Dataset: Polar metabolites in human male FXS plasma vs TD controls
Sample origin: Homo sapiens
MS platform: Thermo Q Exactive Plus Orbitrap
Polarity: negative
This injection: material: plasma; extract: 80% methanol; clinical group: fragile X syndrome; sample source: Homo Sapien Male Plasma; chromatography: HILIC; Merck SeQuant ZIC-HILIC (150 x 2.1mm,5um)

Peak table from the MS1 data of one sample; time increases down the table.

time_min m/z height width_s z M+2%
14.87 135.038 9.3e4 7 - -
14.87 146.045 9.2e4 96 - -
14.87 217.084 8.9e4 10 - -
14.87 137.054 8.6e4 10 - -
14.87 206.068 8.4e4 9 - -
14.87 158.054 8.3e4 12 - -
14.87 164.065 8.3e4 10 - -
14.87 221.068 8.1e4 3 - -
14.87 164.057 7.6e4 9 - -
14.87 136.014 7.4e4 10 - -
14.87 271.095 7.4e4 4 - -
14.87 122.054 7.3e4 7 - -
14.87 162.041 7.2e4 7 - -
14.87 84.027 7.2e4 6 - -
14.87 197.083 7.1e4 7 - -
14.87 218.104 7.0e4 12 - -
14.87 72.008 6.9e4 51 - -
14.87 122.071 6.8e4 25 - -
14.87 186.041 6.4e4 9 - -
14.87 111.044 6.3e4 26 - -
14.89 94.992 7.4e5 6 - -
14.92 172.949 1.0e5 7 - -
14.99 172.949 1.0e5 6 - -
15.01 93.045 8.1e4 19 - -
15.04 115.050 8.3e4 61 - -
15.06 84.942 6.5e4 129 - -
15.09 175.954 6.7e4 72 - -
15.13 129.031 1.7e5 35 - -
15.13 94.040 1.2e5 25 - -
15.13 174.041 8.6e4 42 - -
15.13 153.066 8.3e4 110 - -
15.13 103.002 6.8e4 35 - -
15.16 149.046 5.4e5 64 - -
15.16 132.019 1.7e5 32 - -
15.16 118.004 1.3e5 17 - -
15.16 219.088 1.1e5 43 - -
15.16 172.949 1.0e5 12 - -
15.16 212.057 1.0e5 46 - -
15.16 182.056 8.8e4 49 - -
15.16 172.965 8.8e4 9 - -
15.16 206.068 8.2e4 22 - -
15.16 258.100 8.1e4 12 - -
15.16 215.093 8.0e4 42 - -
15.16 122.071 7.3e4 58 - -
15.16 167.045 7.3e4 45 - -
15.16 123.038 7.0e4 29 - -
15.16 180.041 6.9e4 19 - -
15.16 137.071 6.9e4 36 - -
15.16 194.057 6.8e4 28 - -
15.16 136.014 6.4e4 14 - -
15.16 164.057 6.4e4 10 - -
15.16 164.065 6.4e4 13 - -
15.16 135.038 6.3e4 16 - -
15.18 94.003 3.3e5 12 - -
15.18 141.030 1.0e5 30 - -
15.18 122.043 8.1e4 46 - -
15.18 163.050 7.7e4 28 - -
15.18 112.003 6.9e4 22 - -
15.18 137.054 6.9e4 9 - -
15.18 215.068 6.6e4 7 - -
15.18 121.003 6.5e4 12 - -
15.18 84.027 6.3e4 12 - -
15.21 220.084 7.0e4 14 - -
15.25 96.044 7.5e4 129 - -
15.35 99.044 8.0e4 315 - -
15.35 91.039 6.4e4 16 - -
15.38 115.029 9.4e4 62 - -
15.38 141.030 8.4e4 13 - -
15.40 94.983 1.4e5 6 - -
15.40 218.068 1.3e5 45 - -
15.40 118.004 1.2e5 9 - -
15.40 94.040 9.2e4 16 - -
15.40 168.041 9.0e4 56 - -
15.40 163.051 7.7e4 16 - -
15.40 109.003 7.3e4 13 - -
15.40 135.038 6.8e4 10 - -
15.45 137.071 7.1e4 20 - -
15.47 131.035 7.3e5 6 - -
15.57 94.976 1.1e5 6 - -
15.59 74.992 1.9e5 110 - -
15.64 94.003 3.4e5 13 - -
15.64 94.983 1.3e5 6 - -
15.64 104.024 1.1e5 13 - -
15.64 149.054 9.5e4 17 - -
15.64 163.050 7.3e4 6 - -
15.64 139.039 7.1e4 61 - -
15.64 123.038 6.7e4 14 - -
15.66 123.030 1.2e5 17 - -
15.66 84.019 1.1e5 13 - -
15.66 220.084 9.1e4 10 - -
15.66 215.093 7.2e4 17 - -
15.67 343.995 1.6e5 6 - -
15.67 288.909 1.4e5 47 - -
15.71 94.976 1.2e5 6 - -
15.71 108.032 8.8e4 17 - -
15.71 180.041 7.9e4 17 - -
15.71 89.036 6.9e4 14 - -
15.71 134.959 6.6e4 71 - -
15.76 136.014 9.4e4 32 - -
15.76 117.045 9.2e4 67 - -
